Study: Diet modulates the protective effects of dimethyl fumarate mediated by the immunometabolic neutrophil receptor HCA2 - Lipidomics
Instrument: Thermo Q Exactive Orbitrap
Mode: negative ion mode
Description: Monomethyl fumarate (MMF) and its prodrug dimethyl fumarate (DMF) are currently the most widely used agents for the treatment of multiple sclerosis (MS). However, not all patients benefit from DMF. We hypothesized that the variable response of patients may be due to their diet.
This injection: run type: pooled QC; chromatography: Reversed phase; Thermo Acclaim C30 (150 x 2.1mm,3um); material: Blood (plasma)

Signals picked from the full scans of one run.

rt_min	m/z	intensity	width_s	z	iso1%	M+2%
5.21	550.353	4.4e4	9	-	-	-
5.21	1005.634	4.1e4	7	1	56	-
5.21	617.468	4.1e4	10	1	49	-
5.21	1029.596	4.0e4	7	1	60	-
5.24	508.358	2.0e5	12	1	35	6
5.24	509.331	9.1e4	11	-	-	-
5.24	1311.677	5.3e4	8	1	42	37
5.27	576.346	5.7e4	9	1	38	-
5.29	467.321	4.3e5	9	1	32	4
5.29	722.507	1.0e5	12	1	47	11
5.29	566.364	5.9e4	15	1	48	-
5.29	534.373	4.2e4	12	1	40	-
5.29	535.309	4.0e4	6	-	-	-
5.32	676.503	1.3e5	8	1	35	9
5.32	547.309	1.2e5	9	1	32	-
5.32	564.299	5.5e4	9	1	33	-
5.32	615.297	3.6e4	8	1	28	-
5.37	522.395	1.0e5	13	1	32	-
5.37	492.348	8.8e4	9	1	32	-
5.37	582.416	8.0e4	13	1	38	8
5.37	552.369	4.9e4	9	1	28	-
5.40	422.308	1.0e5	8	1	33	-
5.40	483.799	4.5e4	8	-	-	-
5.40	469.783	4.0e4	5	-	-	-
5.43	509.332	1.0e5	10	1	32	-
5.45	501.396	7.6e4	35	1	34	-
5.48	480.311	4.2e4	10	-	-	-
5.48	698.480	3.9e4	10	1	39	-
5.51	494.364	1.0e5	11	1	27	-
5.51	463.324	5.1e4	8	1	30	-
5.51	660.509	4.2e4	10	1	47	-
5.56	427.323	4.4e4	7	1	27	-
5.59	590.447	1.5e5	26	-	-	-
5.59	1277.725	7.9e4	10	1	68	-
5.59	734.506	6.7e4	10	1	46	-
5.67	673.394	3.3e5	8	1	34	-
5.67	809.369	1.1e5	8	-	-	-
5.67	588.431	9.8e4	16	-	-	-
5.67	741.382	8.9e4	10	-	-	-
5.67	561.324	8.1e4	7	-	-	-
5.67	818.557	5.7e4	7	-	-	-
5.70	827.480	2.0e5	10	1	31	-
5.70	923.507	1.3e5	13	1	86	-
5.70	963.454	1.2e5	12	-	-	-
5.70	1099.429	9.9e4	12	-	-	-
5.70	830.523	8.4e4	14	-	-	-
5.70	1031.442	7.6e4	16	-	-	-
5.73	1144.446	2.7e5	11	1	41	-
5.73	759.492	2.3e5	11	1	48	-
5.73	1212.429	2.1e5	6	-	-	-
5.73	848.534	2.0e5	6	1	45	-
5.73	998.442	1.6e5	9	-	-	-
5.73	904.432	1.5e5	11	-	-	-
5.73	984.507	7.9e4	11	-	-	-
5.73	591.450	6.5e4	24	-	-	-
5.73	442.095	5.8e4	25	-	-	-
5.73	497.139	4.8e4	14	-	-	-
5.76	1008.471	5.8e5	11	1	53	-
5.76	1076.457	3.9e5	11	1	60	-
5.76	803.532	3.2e5	7	-	-	-
5.76	821.497	2.7e5	11	1	43	-
5.76	794.478	2.4e5	9	-	-	-
5.76	656.886	1.8e5	14	-	-	-
5.76	895.466	1.6e5	12	-	-	-
5.76	930.454	1.3e5	9	1	66	-
5.76	862.468	1.0e5	7	-	-	-
5.76	1066.430	9.6e4	13	-	-	-
5.76	1090.473	9.3e4	9	-	-	-
5.76	452.923	9.2e4	18	-	-	-
5.76	670.902	7.5e4	18	-	-	-
5.76	523.376	6.9e4	14	-	-	-
5.76	300.005	6.6e4	16	-	-	-
5.76	659.495	6.1e4	9	-	-	-
5.76	738.890	5.9e4	19	-	-	-
5.76	615.946	4.9e4	40	-	-	-
5.76	440.080	4.3e4	18	-	-	-
5.80	634.446	2.8e5	13	1	39	-
5.80	588.899	2.3e5	13	-	-	-
5.80	293.176	2.3e5	11	-	-	-
5.80	283.264	1.9e5	13	-	-	-
5.80	1109.694	1.7e5	7	1	76	-
5.80	351.252	1.3e5	9	-	-	-
5.80	368.242	1.2e5	9	-	-	-
5.80	905.520	8.8e4	9	-	-	-
5.80	378.154	8.7e4	13	-	-	-
5.80	602.915	8.6e4	68	-	-	-
5.80	997.443	8.3e4	7	-	-	-
5.80	762.455	7.7e4	11	-	-	-
5.80	572.436	5.2e4	14	-	-	-
5.80	820.570	4.9e4	11	-	-	-
5.84	1342.750	6.0e5	8	1	69	22
5.84	717.521	3.9e5	11	-	-	-
5.84	650.440	2.1e5	11	1	31	-
5.84	520.911	1.7e5	93	-	-	-
5.84	590.420	1.3e5	16	-	-	-
5.84	785.508	6.3e4	8	-	-	-
5.84	534.927	5.9e4	116	-	-	-
5.84	719.527	5.4e4	6	-	-	-
5.91	971.629	5.6e4	9	1	68	-
5.91	692.415	4.5e4	15	1	44	-
